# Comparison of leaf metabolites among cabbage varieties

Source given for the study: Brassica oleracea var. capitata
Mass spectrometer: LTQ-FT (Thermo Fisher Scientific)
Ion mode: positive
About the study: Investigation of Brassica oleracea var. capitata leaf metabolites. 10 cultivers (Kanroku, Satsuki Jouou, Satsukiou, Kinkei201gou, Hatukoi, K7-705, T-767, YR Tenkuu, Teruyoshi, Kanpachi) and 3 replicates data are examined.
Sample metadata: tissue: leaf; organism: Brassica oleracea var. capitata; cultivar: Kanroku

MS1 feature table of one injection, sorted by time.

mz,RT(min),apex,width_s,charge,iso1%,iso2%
621.271,43.49,4.4e4,78,1,46,-
705.449,43.49,1.6e4,170,-,-,-
378.018,43.49,1.1e4,18,-,-,-
1139.694,43.49,8.1e3,14,-,-,-
591.498,43.52,3.4e4,95,-,-,-
933.635,43.52,3.3e4,76,-,-,-
1124.722,43.52,1.6e4,136,-,-,-
280.263,43.52,1.5e4,22,-,-,-
573.487,43.52,1.2e4,45,-,-,-
725.475,43.52,1.0e4,16,-,-,-
540.604,43.52,1.0e4,14,-,-,-
850.497,43.52,7.9e3,11,-,-,-
709.497,43.55,1.0e4,9,-,-,-
1139.570,43.55,8.5e3,11,-,-,-
469.353,43.58,4.5e4,59,-,-,-
383.367,43.58,1.7e4,34,-,-,-
223.540,43.58,1.4e4,29,-,-,-
811.905,43.58,1.3e4,68,-,-,-
712.491,43.58,1.2e4,67,-,-,-
464.130,43.58,1.1e4,25,-,-,-
723.460,43.58,7.0e3,20,-,-,-
833.518,43.61,5.1e4,320,-,-,-
311.995,43.61,8.6e3,25,-,-,-
782.570,43.64,4.8e4,155,-,-,-
266.232,43.64,3.1e4,13,-,-,-
694.453,43.64,1.4e4,49,-,-,-
382.038,43.64,8.4e3,13,-,-,-
253.086,43.67,1.5e4,9,-,-,-
1018.595,43.67,1.3e4,11,-,-,-
640.287,43.67,1.2e4,32,-,-,-
759.481,43.70,1.3e4,25,-,-,-
541.616,43.70,1.2e4,9,-,-,-
545.943,43.70,1.1e4,16,-,-,-
727.510,43.73,2.3e4,79,-,-,-
1317.758,43.73,9.8e3,13,-,-,-
932.609,43.73,8.7e3,22,-,-,-
1118.794,43.73,8.5e3,11,-,-,-
266.232,43.76,3.3e4,38,-,-,-
380.038,43.76,1.8e4,13,-,-,-
1124.722,43.76,1.8e4,27,-,-,-
812.419,43.76,1.1e4,31,-,-,-
1125.615,43.76,9.2e3,45,-,-,-
609.238,43.76,7.7e3,13,-,-,-
235.186,43.79,9.1e3,36,-,-,-
540.622,43.79,9.1e3,12,-,-,-
1139.580,43.79,8.1e3,18,-,-,-
1120.652,43.79,6.1e3,11,-,-,-
597.487,43.82,2.2e4,129,-,-,-
235.165,43.82,9.4e3,31,-,-,-
810.454,43.82,8.3e3,30,2,108,-
610.210,43.82,8.3e3,29,-,-,-
727.381,43.82,8.1e3,11,-,-,-
253.086,43.85,1.7e4,16,-,-,-
711.487,43.85,1.1e4,47,-,-,-
739.453,43.85,8.8e3,14,-,-,-
377.047,43.88,1.6e4,38,-,-,-
725.440,43.88,9.0e3,14,-,-,-
376.051,43.88,6.6e3,14,-,-,-
1119.770,43.91,8.4e3,25,-,-,-
592.502,43.94,1.7e4,31,-,-,-
223.542,43.94,1.1e4,32,-,-,-
580.368,43.94,9.0e3,20,-,-,-
495.114,43.97,2.1e4,38,-,-,-
327.271,43.97,2.1e4,64,-,-,-
379.044,43.97,1.1e4,11,-,-,-
389.112,44.00,1.1e4,47,-,-,-
341.250,44.00,8.5e3,20,-,-,-
1123.533,44.00,7.5e3,32,-,-,-
710.484,44.06,4.0e4,408,-,-,-
309.997,44.06,2.5e4,36,-,-,-
728.367,44.06,1.1e4,25,-,-,-
834.482,44.06,6.1e3,13,-,-,-
708.468,44.09,4.3e4,274,-,-,-
753.551,44.09,2.4e4,67,-,-,-
579.366,44.09,2.1e4,75,-,-,-
714.442,44.15,1.6e4,11,-,-,-
612.208,44.15,1.0e4,27,-,-,-
835.519,44.15,9.9e3,9,-,-,-
381.035,44.18,3.8e4,20,-,-,-
605.381,44.18,1.4e4,48,-,-,-
1101.634,44.18,9.5e3,12,-,-,-
224.186,44.18,8.6e3,21,-,-,-
555.174,44.21,1.7e4,25,-,-,-
834.502,44.21,6.7e3,9,-,-,-
783.573,44.24,2.4e4,99,-,-,-
376.021,44.24,1.5e4,16,-,-,-
1219.780,44.24,1.2e4,45,-,-,-
468.441,44.27,3.2e4,9,-,-,-
759.481,44.27,1.1e4,12,-,-,-
345.282,44.30,1.5e4,73,-,-,-
551.329,44.33,6.6e3,18,-,-,-
382.029,44.36,3.3e4,63,-,-,-
1102.772,44.36,9.9e3,12,-,-,-
338.341,44.36,9.8e3,23,-,-,-
609.237,44.39,1.4e4,35,-,-,-
235.186,44.39,1.2e4,48,-,-,-
711.487,44.39,9.5e3,21,-,-,-
726.378,44.42,1.5e4,18,-,-,-
937.567,44.42,1.5e4,16,-,-,-
1133.743,44.45,3.1e4,131,-,-,-
1118.648,44.45,2.2e4,342,-,-,-
610.296,44.45,1.2e4,30,-,-,-
754.555,44.45,8.4e3,16,-,-,-
614.509,44.45,7.6e3,23,-,-,-
469.353,44.47,3.8e4,53,-,-,-
717.470,44.47,1.4e4,44,-,-,-
1317.754,44.47,7.0e3,9,-,-,-
308.000,44.50,2.9e4,28,-,-,-
495.114,44.50,2.3e4,30,-,-,-
1278.706,44.50,1.5e4,51,-,-,-
775.556,44.50,1.2e4,71,-,-,-
379.045,44.50,1.1e4,18,-,-,-
739.455,44.50,8.8e3,16,-,-,-
382.029,44.53,3.5e4,65,-,-,-
464.130,44.53,1.2e4,19,-,-,-
540.593,44.53,1.1e4,118,3,67,-
378.048,44.53,7.6e3,50,-,-,-
938.537,44.53,7.3e3,21,-,-,-
1139.584,44.53,7.1e3,14,-,-,-
381.035,44.56,4.3e4,23,-,-,-
939.596,44.56,1.8e4,44,-,-,-
699.459,44.56,1.4e4,19,-,-,-
655.513,44.56,1.3e4,53,-,-,-
613.440,44.56,1.0e4,19,-,-,-
851.549,44.56,9.3e3,44,-,-,-
757.466,44.56,8.3e3,23,-,-,-
777.542,44.59,2.1e4,21,-,-,-
960.573,44.59,1.8e4,53,-,-,-
610.274,44.59,1.7e4,19,-,-,-
253.086,44.59,1.4e4,95,-,-,-
1125.603,44.59,9.0e3,18,-,-,-
613.472,44.65,2.9e4,30,-,-,-
556.173,44.68,1.9e4,60,-,-,-
1102.616,44.68,1.7e4,16,-,-,-
758.560,44.68,1.4e4,12,-,-,-
730.438,44.68,1.2e4,12,-,-,-
956.562,44.68,1.2e4,51,-,-,-
727.330,44.68,8.4e3,23,-,-,-
613.494,44.71,3.7e4,69,-,-,-
705.450,44.71,1.4e4,14,-,-,-
776.560,44.71,9.0e3,14,-,-,-
381.035,44.74,4.0e4,23,-,-,-
463.130,44.74,2.8e4,157,-,-,-
702.214,44.74,1.6e4,16,-,-,-
718.546,44.74,1.6e4,37,-,-,-
937.533,44.74,1.3e4,41,-,-,-
308.000,44.77,3.2e4,21,-,-,-
480.157,44.77,2.3e4,130,-,-,-
613.504,44.77,2.3e4,67,-,-,-
296.258,44.77,1.9e4,11,-,-,-
957.624,44.77,1.9e4,42,-,-,-
658.416,44.77,1.2e4,12,-,-,-
1104.706,44.77,1.2e4,35,-,-,-
496.257,44.80,1.5e4,35,-,-,-
954.509,44.80,1.1e4,16,-,-,-
938.593,44.83,5.2e4,62,-,-,-
613.459,44.83,4.8e4,53,-,-,-
775.496,44.83,2.4e4,56,1,63,-
1139.578,44.83,1.6e4,11,-,-,-
249.206,44.83,1.5e4,32,-,-,-
782.554,44.83,1.2e4,26,-,-,-
728.365,44.83,9.2e3,28,-,-,-
266.232,44.86,2.6e4,16,-,-,-
1279.207,44.86,2.1e4,49,-,-,-
757.527,44.86,1.5e4,48,-,-,-
1134.747,44.86,1.4e4,35,-,-,-
709.497,44.86,1.0e4,58,-,-,-
654.509,44.89,2.8e4,58,-,-,-
376.021,44.89,1.8e4,19,-,-,-
1118.764,44.89,1.5e4,46,-,-,-
378.018,44.89,1.5e4,70,-,-,-
726.391,44.89,1.1e4,39,-,-,-
609.315,44.89,6.5e3,23,-,-,-
595.472,44.91,2.1e4,26,-,-,-
954.668,44.91,1.8e4,46,1,59,-
776.523,44.91,1.5e4,23,-,-,-
810.342,44.91,6.9e3,11,-,-,-
959.570,44.94,3.4e4,56,-,-,-
1279.708,44.94,1.5e4,44,-,-,-
937.568,44.94,1.4e4,26,-,-,-
335.258,44.94,1.3e4,60,-,-,-
376.051,44.94,7.6e3,14,-,-,-
938.535,44.94,7.0e3,28,-,-,-
1123.718,44.97,2.5e4,18,-,-,-
1119.795,44.97,8.4e3,16,-,-,-
1102.773,44.97,6.6e3,12,-,-,-
266.232,45.00,2.4e4,7,-,-,-
614.461,45.00,1.6e4,35,-,-,-
833.499,45.00,1.2e4,14,-,-,-
540.928,45.00,9.3e3,25,-,-,-
614.509,45.00,7.7e3,28,-,-,-
554.154,45.00,7.4e3,25,-,-,-
1132.739,45.03,4.0e4,315,-,-,-
1495.751,45.03,1.9e4,107,-,-,-
701.475,45.03,1.3e4,14,-,-,-
235.174,45.03,1.3e4,74,-,-,-
235.165,45.03,1.0e4,49,-,-,-
937.531,45.03,9.5e3,30,-,-,-
767.485,45.03,7.2e3,11,-,-,-
464.130,45.03,6.9e3,12,-,-,-
